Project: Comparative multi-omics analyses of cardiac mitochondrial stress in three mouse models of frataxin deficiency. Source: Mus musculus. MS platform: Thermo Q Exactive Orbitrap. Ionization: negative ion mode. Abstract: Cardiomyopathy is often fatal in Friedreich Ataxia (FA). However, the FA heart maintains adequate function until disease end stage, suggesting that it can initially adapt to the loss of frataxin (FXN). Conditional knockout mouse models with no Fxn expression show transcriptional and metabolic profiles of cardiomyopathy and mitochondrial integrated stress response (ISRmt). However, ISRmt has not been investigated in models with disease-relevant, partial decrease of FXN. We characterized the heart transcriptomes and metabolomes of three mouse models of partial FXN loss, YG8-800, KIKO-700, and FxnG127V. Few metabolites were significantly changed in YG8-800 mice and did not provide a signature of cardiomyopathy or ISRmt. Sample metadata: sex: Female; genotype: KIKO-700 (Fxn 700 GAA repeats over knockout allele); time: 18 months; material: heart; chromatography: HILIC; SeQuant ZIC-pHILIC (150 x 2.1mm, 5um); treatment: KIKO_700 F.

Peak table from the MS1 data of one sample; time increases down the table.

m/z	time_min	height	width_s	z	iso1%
218.030	10.28	6.9e4	13	-	-
413.071	10.28	6.7e4	5	-	-
127.999	10.28	4.5e4	17	-	-
179.014	10.28	3.9e4	36	-	-
150.042	10.28	2.7e4	17	-	-
202.108	10.28	2.2e4	6	-	-
202.072	10.28	2.0e4	23	-	-
521.033	10.31	1.1e5	29	-	-
323.079	10.31	4.5e4	5	-	-
127.034	10.31	4.5e4	23	-	-
411.983	10.31	4.0e4	7	-	-
630.120	10.31	3.9e4	4	-	-
294.993	10.31	2.6e4	13	-	-
164.000	10.31	2.6e4	7	-	-
118.005	10.31	2.3e4	12	-	-
211.001	10.31	1.9e4	8	-	-
190.072	10.31	1.7e4	12	-	-
279.053	10.33	1.3e5	6	-	-
303.058	10.33	8.5e4	6	-	-
152.046	10.33	4.2e4	20	-	-
646.048	10.33	4.2e4	8	-	-
316.034	10.33	4.2e4	7	-	-
168.018	10.33	2.6e4	5	-	-
139.999	10.33	1.8e4	7	-	-
113.989	10.33	1.8e4	12	-	-
394.102	10.35	6.9e4	18	-	-
896.075	10.35	4.1e4	5	-	-
89.007	10.35	3.0e4	34	-	-
204.030	10.35	2.2e4	21	-	-
157.062	10.35	2.0e4	9	-	-
138.031	10.37	5.1e4	16	-	-
126.056	10.37	3.0e4	22	-	-
128.071	10.37	2.4e4	11	-	-
138.056	10.39	3.9e4	7	-	-
129.092	10.39	2.8e4	7	-	-
281.996	10.40	1.0e5	14	-	-
346.989	10.40	7.0e4	6	-	-
121.039	10.40	4.4e4	7	-	-
112.083	10.40	3.3e4	16	-	-
100.004	10.42	1.5e5	431	-	-
112.040	10.42	1.3e5	433	-	-
331.012	10.42	5.2e4	6	-	-
253.022	10.42	3.4e4	13	-	-
124.343	10.44	1.1e5	14	-	-
249.127	10.44	7.9e4	14	-	-
161.035	10.44	7.3e4	80	-	-
81.953	10.44	7.2e4	13	-	-
86.025	10.44	7.2e4	8	-	-
503.042	10.44	6.6e4	8	-	-
111.947	10.44	3.1e4	11	-	-
83.234	10.44	2.0e4	8	-	-
128.007	10.46	1.3e5	13	-	-
812.088	10.46	7.4e4	9	-	-
813.086	10.46	6.6e4	8	2	57
874.594	10.48	1.5e5	13	1	77
256.050	10.48	1.5e5	30	-	-
937.101	10.48	1.1e5	13	2	163
266.019	10.48	6.9e4	7	-	-
273.000	10.48	6.9e4	21	-	-
125.966	10.48	5.9e4	15	-	-
97.125	10.48	2.7e4	11	-	-
97.041	10.48	2.2e4	26	-	-
112.048	10.50	8.5e4	30	-	-
253.013	10.50	8.1e4	11	-	-
999.607	10.50	7.2e4	13	-	-
107.025	10.50	3.7e4	18	-	-
97.124	10.50	2.0e4	13	-	-
123.672	10.52	1.3e5	13	-	-
628.058	10.52	8.2e4	6	-	-
114.936	10.52	7.5e4	151	-	-
93.973	10.52	7.2e4	13	-	-
290.088	10.52	3.1e4	7	-	-
204.971	10.52	2.6e4	9	-	-
812.585	10.54	1.1e5	9	1	35
179.035	10.54	6.5e4	11	-	-
168.030	10.54	5.9e4	20	-	-
753.073	10.54	5.5e4	12	-	-
117.021	10.54	2.9e4	12	-	-
415.103	10.56	7.7e4	17	-	-
106.981	10.58	1.5e5	7	-	-
123.990	10.58	1.2e5	8	-	-
382.074	10.58	1.0e5	7	-	-
101.072	10.58	7.9e4	5	-	-
140.046	10.58	6.5e4	36	-	-
115.015	10.58	5.4e4	6	-	-
291.131	10.60	1.4e5	13	-	-
145.017	10.60	1.2e5	9	-	-
124.197	10.60	9.2e4	6	-	-
124.035	10.60	8.4e4	5	-	-
98.036	10.60	5.3e4	87	-	-
171.102	10.60	5.1e4	24	-	-
145.070	10.62	1.2e5	8	-	-
292.058	10.62	9.5e4	17	-	-
223.082	10.62	5.6e4	219	-	-
124.999	10.62	4.9e4	23	-	-
116.935	10.62	2.9e4	10	-	-
227.065	10.64	7.4e4	8	-	-
113.061	10.64	3.4e4	57	-	-
149.024	10.66	4.1e4	59	-	-
572.079	10.66	4.1e4	18	-	-
